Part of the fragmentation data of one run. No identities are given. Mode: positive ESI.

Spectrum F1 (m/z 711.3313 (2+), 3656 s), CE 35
mass:
451.312,487.388,580.216,588.707,692.165,693.192,695.941,808.967,813.842,837.227,840.630,845.173,890.707,1159.780
Int.:
47,50,100,55,28,89,54,53,32,32,38,30,29,32

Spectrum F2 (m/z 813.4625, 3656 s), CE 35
mass:
288.873,421.378,439.293,457.365,561.398,566.606,568.531,579.451,597.337,615.334,629.455,633.081,681.468,777.724
Int.:
5,20,34,39,5,6,8,8,20,100,4,14,15,4

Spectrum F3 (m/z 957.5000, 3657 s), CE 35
mass:
538.384,618.898,654.962,725.689,728.540,792.066,810.225,839.252,871.532,891.284,899.780,901.409,917.734,936.951
Int.:
51,58,54,87,63,52,57,99,85,90,56,70,100,68

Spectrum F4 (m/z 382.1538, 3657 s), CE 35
mass:
182.083,194.074,250.106
Int.:
4,9,100

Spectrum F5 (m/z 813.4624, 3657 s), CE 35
mass:
421.341,439.363,457.289,480.812,551.334,579.241,597.509,615.413,651.383,681.476,695.903,698.265,791.458,801.041
Int.:
44,26,100,17,25,11,32,79,13,13,23,20,20,16

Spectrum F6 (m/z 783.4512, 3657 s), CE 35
mass:
313.232,449.196,527.676,574.838,638.702,642.392,646.556,651.473,697.573,708.779,721.757,734.443,748.117,756.872
Int.:
46,71,56,55,75,45,48,100,75,79,70,62,50,47

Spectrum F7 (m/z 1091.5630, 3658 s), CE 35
mass:
731.607,770.081,795.770,812.683,822.502,844.707,874.806,878.557,959.197,973.326,980.008,1045.488,1050.725,1054.738
Int.:
30,34,39,69,48,31,24,40,72,26,32,76,100,25

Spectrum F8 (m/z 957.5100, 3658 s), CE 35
mass:
531.356,629.472,693.326,804.812,811.064,824.529,867.054,873.564,910.447,919.241,927.503,929.169,938.959,943.252
Int.:
28,35,33,44,83,50,63,60,91,45,59,41,100,47

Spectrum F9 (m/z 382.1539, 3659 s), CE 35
mass:
182.032,193.984,250.086,364.281
Int.:
5,8,100,3

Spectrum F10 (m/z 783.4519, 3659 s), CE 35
mass:
381.942,423.080,425.342,490.054,495.367,535.506,636.429,650.996,652.573,670.533,748.483,750.691,765.461,767.021
Int.:
46,62,39,32,77,33,65,30,53,55,44,37,100,21

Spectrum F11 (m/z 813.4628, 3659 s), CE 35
mass:
365.357,421.372,438.797,439.486,457.352,474.738,551.392,597.439,615.340,633.248,651.041,682.820,794.411,796.246
Int.:
9,25,21,56,81,7,6,47,100,22,14,6,9,11

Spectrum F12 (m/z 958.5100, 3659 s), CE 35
mass:
751.189,752.475,835.748,840.588,843.958,852.640,866.490,877.919,883.463,892.207,892.974,914.018,935.935,946.832
Int.:
24,24,24,36,97,25,63,51,57,100,27,63,53,68

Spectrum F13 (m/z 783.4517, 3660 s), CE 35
mass:
307.249,381.777,427.487,471.012,573.465,586.165,610.851,618.374,637.146,647.787,670.478,697.303,718.180,744.304
Int.:
29,30,27,78,25,48,35,34,100,44,29,38,92,44

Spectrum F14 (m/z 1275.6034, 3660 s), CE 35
mass:
617.787,704.178,744.166,770.498,848.215,865.111,897.554,991.936,993.921,996.623,1067.980,1142.710,1143.755,1257.602
Int.:
46,51,34,55,58,41,58,45,28,64,100,44,69,76

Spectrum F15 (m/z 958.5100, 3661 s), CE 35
mass:
421.197,463.369,668.712,693.564,737.551,746.405,768.824,826.499,845.489,891.612,899.722,923.171,939.773,940.647
Int.:
49,33,24,30,38,33,30,34,100,57,33,43,69,77

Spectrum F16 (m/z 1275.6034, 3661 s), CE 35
mass:
637.362,744.796,768.295,855.760,877.015,956.715,987.631,997.512,1013.456,1098.728,1125.631,1144.676,1187.128,1257.780
Int.:
24,26,35,29,48,100,54,45,32,38,32,81,53,41

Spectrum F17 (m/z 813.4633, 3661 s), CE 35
mass:
456.146,458.316,508.325,613.274,664.657,668.523,684.596,700.042,740.678,755.297,769.383,796.185,797.529,805.281
Int.:
21,55,56,22,22,32,22,32,44,84,50,100,55,25

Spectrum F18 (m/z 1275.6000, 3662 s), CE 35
mass:
509.405,881.769,978.881,1004.663,1125.475,1127.529,1144.596,1148.253,1177.349,1203.146,1204.102,1244.949,1254.745,1257.917
Int.:
52,32,57,33,39,28,29,55,100,47,78,39,65,45

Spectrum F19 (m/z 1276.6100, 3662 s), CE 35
mass:
572.775,684.828,727.262,754.683,988.210,989.847,1029.209,1030.801,1110.490,1160.737,1199.769,1219.083,1222.813,1232.282
Int.:
29,100,21,28,28,56,12,20,67,35,88,42,15,89

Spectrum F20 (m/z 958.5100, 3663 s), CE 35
mass:
601.256,687.365,769.495,833.164,835.421,844.735,852.438,898.953,899.596,906.579,921.350,931.562,934.798,940.379
Int.:
54,53,39,82,36,76,57,42,40,41,66,100,73,40

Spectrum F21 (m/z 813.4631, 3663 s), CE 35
mass:
440.411,457.254,458.335,597.438,598.294,615.348,616.386,633.276,675.157,696.616,748.936,778.750,794.628,795.699
Int.:
20,78,49,29,17,100,55,20,34,18,19,47,22,19

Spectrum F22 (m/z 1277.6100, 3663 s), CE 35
mass:
803.402,846.309,866.739,898.542,969.259,1103.673,1124.681,1134.416,1188.768,1215.833,1236.590,1242.048,1259.980,1262.462
Int.:
17,18,23,14,14,15,15,30,15,29,20,39,21,100

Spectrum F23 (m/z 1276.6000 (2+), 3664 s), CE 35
mass:
1745.572,1896.113,1899.917,1938.948,1950.335,1963.407,1968.274,1969.753,1976.979,1978.598,1983.937,1991.823,1997.873,1998.554
Int.:
25,25,49,81,22,90,52,22,22,40,53,100,63,25

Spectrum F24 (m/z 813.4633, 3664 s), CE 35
mass:
421.473,439.410,457.341,458.439,580.482,597.577,615.421,616.299,686.701,757.291,769.249,771.380,785.594,795.945
Int.:
46,47,60,21,23,20,100,43,19,23,19,18,16,22

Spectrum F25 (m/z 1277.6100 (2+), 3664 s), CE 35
mass:
1881.791,1892.843,1918.014,1936.269,1938.942,1940.566,1954.713,1972.405,1977.538,1985.803,1987.945,1990.264,1991.201,1996.741
Int.:
5,7,31,5,100,16,29,6,16,77,8,26,8,14

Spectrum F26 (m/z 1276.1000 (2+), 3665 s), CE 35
mass:
1925.885,1944.091,1949.792,1958.640,1960.941,1961.987,1964.642,1965.405,1976.737,1983.136,1985.555,1989.285,1996.594,1999.825
Int.:
30,22,17,9,19,16,5,5,4,6,4,31,4,100

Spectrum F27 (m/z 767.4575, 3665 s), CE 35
mass:
335.343,470.912,509.612,545.381,610.361,634.637,654.558,661.379,669.719,679.667,686.429,737.437,749.640,750.251
Int.:
44,100,25,32,33,38,32,21,35,25,24,38,45,29

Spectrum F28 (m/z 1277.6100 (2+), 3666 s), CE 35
mass:
1847.273,1868.953,1908.085,1909.206,1923.251,1926.408,1945.026,1951.316,1952.622,1965.575,1976.775,1978.246,1986.851,1996.903
Int.:
8,8,38,16,8,11,21,43,11,7,38,8,100,24

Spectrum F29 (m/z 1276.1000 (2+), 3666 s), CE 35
mass:
1857.364,1863.670,1875.838,1931.141,1939.834,1950.912,1952.603,1974.308,1977.248,1978.750,1981.039,1982.538,1986.759,1997.299
Int.:
10,12,21,22,18,24,15,11,97,28,100,13,45,36

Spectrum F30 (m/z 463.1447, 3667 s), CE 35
mass:
174.935,229.166,270.334,271.237,288.963,331.115,364.274,385.178,419.497,427.037,443.379,444.440,445.240,453.517
Int.:
19,13,16,15,100,28,23,14,14,14,11,35,43,37

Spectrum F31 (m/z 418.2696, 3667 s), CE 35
mass:
225.162,253.126,259.155,287.074,305.262,382.405,400.237
Int.:
14,52,22,100,6,6,14

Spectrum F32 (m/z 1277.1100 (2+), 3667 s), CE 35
mass:
1735.175,1851.094,1874.756,1887.162,1938.470,1942.696,1967.427,1975.884,1977.206,1979.122,1983.736,1985.026,1987.157,1998.167
Int.:
8,18,13,15,45,11,100,22,92,9,38,8,68,22

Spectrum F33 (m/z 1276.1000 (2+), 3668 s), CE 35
mass:
1797.832,1883.107,1897.348,1912.477,1937.530,1940.514,1941.389,1948.656,1965.827,1967.803,1969.194,1976.652,1985.007,1998.073
Int.:
8,12,8,8,28,10,8,8,34,17,52,100,14,18

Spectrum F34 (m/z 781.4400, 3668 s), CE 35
mass:
476.421,484.530,501.278,636.797,642.421,650.517,663.090,667.407,703.110,720.400,724.391,731.414,760.687,763.509
Int.:
32,24,35,28,22,60,27,28,48,39,25,26,65,100

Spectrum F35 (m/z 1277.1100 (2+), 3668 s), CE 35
mass:
1171.629,1869.525,1924.969,1944.665,1949.892,1961.083,1972.167,1974.084,1982.918,1987.748,1988.587,1989.739,1992.077,1999.060
Int.:
6,8,9,8,25,4,7,23,16,100,10,6,10,7

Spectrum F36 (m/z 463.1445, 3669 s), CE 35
mass:
168.829,228.814,261.177,288.990,303.153,313.049,345.259,349.426,372.453,419.147,434.987,444.142,445.298,453.834
Int.:
86,54,15,100,7,7,11,23,28,7,7,35,25,8

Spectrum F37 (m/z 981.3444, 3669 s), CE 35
mass:
628.159,653.143,750.657,757.904,775.118,828.105,832.326,842.500,849.368,873.126,880.111,925.922,959.815,963.346
Int.:
44,20,18,23,100,16,38,15,15,22,18,17,20,27

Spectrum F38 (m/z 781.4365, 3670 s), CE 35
mass:
322.173,414.211,464.490,469.127,543.625,578.605,588.555,603.380,662.274,668.735,731.126,762.630,763.735,764.509
Int.:
21,10,19,96,51,45,21,10,39,16,100,48,97,15

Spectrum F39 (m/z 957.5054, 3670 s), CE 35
mass:
533.519,652.020,729.977,813.359,828.587,846.691,856.785,891.767,898.034,904.387,917.506,929.513,931.298,942.491
Int.:
34,53,36,35,44,47,46,98,100,67,57,48,51,45

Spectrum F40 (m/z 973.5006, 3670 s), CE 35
mass:
455.343,613.395,752.391,801.274,841.402,842.445,844.344,876.728,907.945,909.714,915.727,928.550,954.458,955.457
Int.:
100,52,74,65,69,71,88,68,54,58,86,40,38,54

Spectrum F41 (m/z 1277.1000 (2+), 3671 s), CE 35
mass:
1710.947,1853.037,1934.431,1937.375,1946.692,1953.156,1958.990,1968.742,1971.207,1977.003,1980.209,1984.109,1990.796,1996.330
Int.:
22,32,65,84,27,15,36,64,16,15,83,100,27,36

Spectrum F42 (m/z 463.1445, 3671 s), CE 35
mass:
174.875,228.860,270.324,271.158,288.844,298.153,313.123,316.262,324.891,349.259,418.396,444.348,445.194,446.484
Int.:
17,73,6,14,100,12,7,8,9,12,16,32,24,5

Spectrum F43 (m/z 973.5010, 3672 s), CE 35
mass:
655.179,682.544,697.418,713.482,729.771,778.523,801.485,833.028,842.990,844.588,874.680,912.144,955.235,956.499
Int.:
40,83,38,76,46,65,100,47,48,50,69,98,71,77

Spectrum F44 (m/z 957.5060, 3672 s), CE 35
mass:
394.386,539.265,656.435,674.272,679.640,694.867,706.051,726.062,821.951,837.295,849.464,899.786,945.517,946.859
Int.:
48,56,57,57,69,93,67,93,64,100,94,71,97,57

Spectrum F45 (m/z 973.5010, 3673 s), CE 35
mass:
396.378,614.441,729.530,730.379,809.579,824.558,825.449,843.484,849.505,909.206,928.483,949.342,952.701,956.485
Int.:
34,46,42,42,39,54,38,100,34,38,33,55,53,68

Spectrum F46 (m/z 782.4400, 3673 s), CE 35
mass:
518.412,535.533,562.209,635.645,637.408,669.104,669.976,678.515,722.546,725.854,751.932,754.680,763.982,765.517
Int.:
45,66,27,43,57,25,22,25,22,100,61,91,54,71

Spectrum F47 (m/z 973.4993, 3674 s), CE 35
mass:
451.453,524.504,557.733,708.440,750.319,793.486,808.250,814.406,841.183,846.854,859.772,904.960,947.445,956.071
Int.:
69,85,47,37,47,45,38,36,36,54,50,65,35,100

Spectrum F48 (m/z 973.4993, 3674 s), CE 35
mass:
602.571,614.299,715.606,811.924,824.573,835.128,842.415,843.452,859.303,860.434,861.547,936.811,955.691,956.691
Int.:
42,31,38,38,29,30,83,83,35,29,34,57,100,29

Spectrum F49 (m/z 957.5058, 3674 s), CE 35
mass:
640.797,782.586,783.549,822.072,828.340,843.257,856.264,866.929,877.608,894.798,904.213,912.309,915.599,941.685
Int.:
44,47,39,36,100,66,39,37,90,39,40,35,60,74

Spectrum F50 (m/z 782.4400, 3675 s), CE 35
mass:
487.450,490.064,642.391,644.048,651.237,667.552,697.022,717.027,743.895,750.167,751.120,761.440,764.467,769.233
Int.:
20,23,39,34,63,27,29,100,45,21,69,29,37,33

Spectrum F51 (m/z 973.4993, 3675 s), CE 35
mass:
557.421,600.420,730.143,747.126,749.515,786.285,826.594,833.972,844.299,876.997,931.360,938.098,956.640,957.526
Int.:
28,22,28,20,21,20,46,20,100,46,36,22,50,38

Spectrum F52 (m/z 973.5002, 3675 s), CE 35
mass:
408.115,551.489,712.676,729.523,809.536,842.107,843.573,852.275,902.221,917.259,935.128,938.802,952.891,956.029
Int.:
23,28,31,54,28,63,100,25,57,23,42,27,45,53

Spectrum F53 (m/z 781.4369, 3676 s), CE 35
mass:
321.362,424.435,522.366,564.130,567.757,636.393,651.488,660.762,706.066,709.409,733.284,748.872,753.887,764.586
Int.:
49,44,43,54,44,51,63,46,63,61,92,93,51,100

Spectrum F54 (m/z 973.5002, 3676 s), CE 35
mass:
412.862,626.432,712.803,713.610,730.311,795.349,799.807,825.895,843.398,844.353,904.557,939.767,957.353,961.850
Int.:
40,57,35,53,87,55,29,41,100,57,35,48,48,34

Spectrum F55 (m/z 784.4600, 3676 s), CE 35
mass:
482.444,485.113,504.538,539.537,653.208,666.762,672.353,691.472,718.277,738.631,752.460,763.609,766.403,775.518
Int.:
28,41,34,49,64,33,59,100,52,51,50,74,93,43

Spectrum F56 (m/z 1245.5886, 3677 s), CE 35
mass:
460.364,635.484,674.147,954.620,981.802,1014.851,1015.529,1094.574,1097.779,1110.549,1113.679,1145.693,1201.790,1209.082
Int.:
59,53,99,53,55,52,83,70,46,49,100,50,49,69

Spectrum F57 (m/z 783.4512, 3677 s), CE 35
mass:
414.007,439.797,479.676,538.446,553.514,608.182,625.441,633.421,653.320,671.498,693.273,730.824,731.550,767.102
Int.:
12,34,100,15,41,22,18,31,15,38,17,39,60,25

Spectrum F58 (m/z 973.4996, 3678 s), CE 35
mass:
485.285,689.433,730.983,750.892,809.741,843.426,844.404,862.958,896.576,913.271,929.910,954.055,956.628,957.544
Int.:
27,26,47,30,35,100,44,21,44,31,24,67,22,34

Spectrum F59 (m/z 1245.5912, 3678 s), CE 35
mass:
553.535,814.785,823.100,880.368,1036.318,1056.302,1058.969,1151.640,1163.212,1169.738,1174.064,1200.814,1209.621,1227.263
Int.:
36,63,96,52,73,44,66,36,60,39,42,41,47,100

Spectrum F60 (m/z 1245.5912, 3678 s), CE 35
mass:
593.291,693.491,757.608,915.839,933.473,985.951,1037.540,1057.590,1089.080,1126.805,1128.542,1138.676,1201.576,1228.282
Int.:
36,32,93,72,32,58,100,33,43,41,49,32,58,48

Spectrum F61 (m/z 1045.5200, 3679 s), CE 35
mass:
321.232,626.147,693.957,714.850,730.166,801.608,903.667,916.855,923.162,926.656,932.020,940.368,959.569,1017.449
Int.:
20,29,39,49,37,48,100,43,43,26,30,23,40,17

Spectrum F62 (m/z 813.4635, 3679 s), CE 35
mass:
439.479,457.427,550.022,588.312,615.188,633.028,654.082,681.355,695.055,758.332,761.180,794.332,795.338,799.378
Int.:
47,77,13,13,100,34,21,14,16,16,14,21,26,18

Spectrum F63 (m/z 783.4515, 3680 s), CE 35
mass:
345.718,348.287,450.879,452.474,545.723,548.270,653.624,671.236,673.855,678.457,685.508,718.137,727.662,766.125
Int.:
23,16,16,28,20,21,29,20,37,17,100,29,24,17

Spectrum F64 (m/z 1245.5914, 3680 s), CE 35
mass:
583.983,681.874,703.338,870.564,902.723,996.539,1050.570,1082.639,1107.215,1113.405,1163.492,1185.493,1224.942,1226.442
Int.:
29,44,35,42,44,45,26,23,79,44,100,25,51,49

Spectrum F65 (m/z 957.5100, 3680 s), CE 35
mass:
546.373,615.117,655.655,791.887,824.398,825.267,826.240,839.989,857.689,863.524,897.148,900.582,913.567,917.765
Int.:
45,83,36,56,37,53,63,47,44,55,99,77,100,67

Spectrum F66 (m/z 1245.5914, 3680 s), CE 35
mass:
507.452,639.406,981.224,1091.305,1093.591,1098.265,1099.794,1126.275,1132.115,1146.273,1178.912,1214.003,1217.412,1222.733
Int.:
62,24,36,25,27,33,31,19,49,32,19,100,35,34

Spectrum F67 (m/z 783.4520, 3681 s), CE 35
mass:
337.138,424.703,436.046,522.414,530.627,564.566,648.612,651.245,684.073,686.396,697.964,726.558,765.454,766.628
Int.:
23,19,36,18,14,18,35,64,15,26,48,100,65,14

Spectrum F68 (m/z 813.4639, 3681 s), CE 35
mass:
399.267,409.852,439.485,457.329,502.276,597.335,615.372,630.712,633.044,648.158,682.601,771.360,794.329,795.293
Int.:
9,14,41,53,6,10,100,6,12,7,8,9,6,6

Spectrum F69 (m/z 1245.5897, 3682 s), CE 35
mass:
538.218,574.233,585.439,594.158,686.382,848.350,940.701,983.416,1031.286,1109.987,1110.862,1175.429,1198.270,1218.606
Int.:
62,52,42,81,51,37,36,80,40,43,97,78,100,73

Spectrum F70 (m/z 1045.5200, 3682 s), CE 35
mass:
472.682,508.282,762.521,775.653,810.190,854.657,932.491,938.325,940.431,946.882,952.042,1026.850,1028.007,1028.885
Int.:
42,28,38,60,59,70,100,49,34,40,39,41,68,42

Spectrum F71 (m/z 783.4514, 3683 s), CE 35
mass:
418.426,434.494,537.507,570.056,580.082,591.535,619.706,621.239,637.878,652.483,668.392,669.937,761.621,765.509
Int.:
41,28,48,28,40,34,47,49,33,29,36,69,32,100

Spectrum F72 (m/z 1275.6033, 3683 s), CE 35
mass:
917.363,930.513,953.328,971.001,997.102,1042.620,1048.238,1108.876,1145.518,1161.620,1167.473,1202.559,1224.002,1257.844
Int.:
48,49,40,68,35,42,62,53,34,34,35,100,71,73

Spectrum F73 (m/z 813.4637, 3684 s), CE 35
mass:
439.319,457.159,464.344,551.246,597.439,615.238,633.129,634.122,695.647,698.307,699.496,708.852,785.703,795.386
Int.:
22,52,12,13,9,100,11,11,8,16,8,8,9,17

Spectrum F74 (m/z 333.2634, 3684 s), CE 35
mass:
261.285,279.250,297.165,315.178
Int.:
2,15,100,54

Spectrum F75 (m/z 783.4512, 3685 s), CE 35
mass:
261.207,408.262,530.125,597.400,602.616,603.330,636.270,664.707,689.268,718.495,752.334,754.474,763.579,765.066
Int.:
37,59,30,34,34,27,32,76,35,85,47,37,80,100

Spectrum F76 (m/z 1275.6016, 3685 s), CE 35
mass:
388.233,556.394,719.536,755.206,805.552,978.307,1143.281,1152.250,1169.119,1169.900
Int.:
18,22,20,13,44,65,22,91,20,100

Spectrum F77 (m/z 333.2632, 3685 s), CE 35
mass:
279.260,297.166,315.101
Int.:
15,100,72

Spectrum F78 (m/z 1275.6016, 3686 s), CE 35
mass:
520.852,623.188,765.991,769.343,778.735,886.789,952.293,1031.319,1062.768,1129.723,1144.585,1170.846,1246.061,1258.311
Int.:
13,75,31,18,23,21,32,22,30,23,69,100,64,27

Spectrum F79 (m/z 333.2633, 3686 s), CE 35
mass:
279.254,297.147,315.047
Int.:
16,100,55

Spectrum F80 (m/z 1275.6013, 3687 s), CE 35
mass:
526.492,635.940,926.598,1093.444,1143.897,1154.887,1169.546,1171.288,1188.374,1199.408
Int.:
81,91,29,56,88,25,67,29,100,44

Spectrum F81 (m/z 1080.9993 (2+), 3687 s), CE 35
mass:
1841.621,1852.709,1895.777,1898.566,1920.461,1934.113,1947.533,1954.753,1956.275,1962.028,1966.744,1972.113,1973.277,1975.844
Int.:
20,16,29,10,17,20,10,57,13,100,25,12,17,24

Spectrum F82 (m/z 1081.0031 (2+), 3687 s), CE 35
mass:
1863.076,1912.615,1914.281,1938.679,1953.608,1958.346,1959.198,1963.770,1970.075,1976.161,1982.442,1987.669,1992.433,1996.111
Int.:
18,45,10,50,12,15,100,29,48,11,31,15,11,13

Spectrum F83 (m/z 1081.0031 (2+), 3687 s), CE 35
mass:
1751.873,1838.249,1906.464,1910.067,1931.817,1938.159,1979.293,1980.623,1981.604,1984.768,1991.151,1993.986,1996.269,1999.364
Int.:
17,23,18,36,23,16,100,18,21,24,14,40,42,19

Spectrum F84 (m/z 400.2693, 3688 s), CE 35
mass:
259.126,277.215,294.112,295.180,296.174,312.209,314.278,346.275,364.263,382.323
Int.:
4,6,3,5,6,7,3,10,61,100

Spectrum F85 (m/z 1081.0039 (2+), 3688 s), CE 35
mass:
1865.031,1881.894,1886.114,1900.769,1907.393,1930.337,1955.113,1961.806,1965.641,1975.721,1981.625,1994.055,1994.809,1996.172
Int.:
22,39,26,31,65,36,19,21,100,31,22,54,30,19

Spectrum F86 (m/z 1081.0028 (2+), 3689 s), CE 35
mass:
1849.953,1898.956,1906.601,1934.079,1943.909,1958.134,1961.536,1962.340,1978.530,1980.170,1984.112,1992.725,1993.432,1998.312
Int.:
20,23,24,33,17,15,29,38,99,17,100,29,25,26

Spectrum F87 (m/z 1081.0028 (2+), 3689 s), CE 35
mass:
1813.468,1879.125,1911.964,1927.898,1930.620,1934.240,1937.233,1941.556,1962.988,1969.940,1985.286,1987.397,1992.347,1996.994
Int.:
6,6,17,12,7,12,6,100,5,14,7,6,13,23

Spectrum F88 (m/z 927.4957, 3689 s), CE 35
mass:
596.722,607.918,717.591,730.470,733.614,796.618,823.449,831.174,841.943,862.025,870.648,891.395,901.157,911.068
Int.:
63,44,36,49,62,69,60,37,46,100,40,34,42,41

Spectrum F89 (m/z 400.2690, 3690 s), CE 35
mass:
259.168,277.246,295.130,296.334,312.205,314.245,346.312,364.365,382.380
Int.:
4,6,5,2,5,4,10,75,100

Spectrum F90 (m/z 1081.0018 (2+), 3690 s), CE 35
mass:
1886.610,1906.889,1922.617,1931.932,1932.721,1939.460,1950.274,1953.915,1958.134,1979.490,1982.534,1984.306,1987.136,1994.822
Int.:
13,42,93,41,85,22,16,62,100,38,39,17,13,14

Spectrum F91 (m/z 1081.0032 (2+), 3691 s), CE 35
mass:
1829.457,1896.847,1909.041,1926.273,1937.053,1949.501,1951.899,1954.318,1970.687,1973.538,1980.648,1984.220,1993.641,1996.258
Int.:
11,13,60,22,37,11,9,9,9,13,11,16,100,11

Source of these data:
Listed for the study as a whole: food metagenome, blank sample
MS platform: LTQ-FT (Thermo Fisher Scientific)
Run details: food: Natto; organism: food metagenome
Data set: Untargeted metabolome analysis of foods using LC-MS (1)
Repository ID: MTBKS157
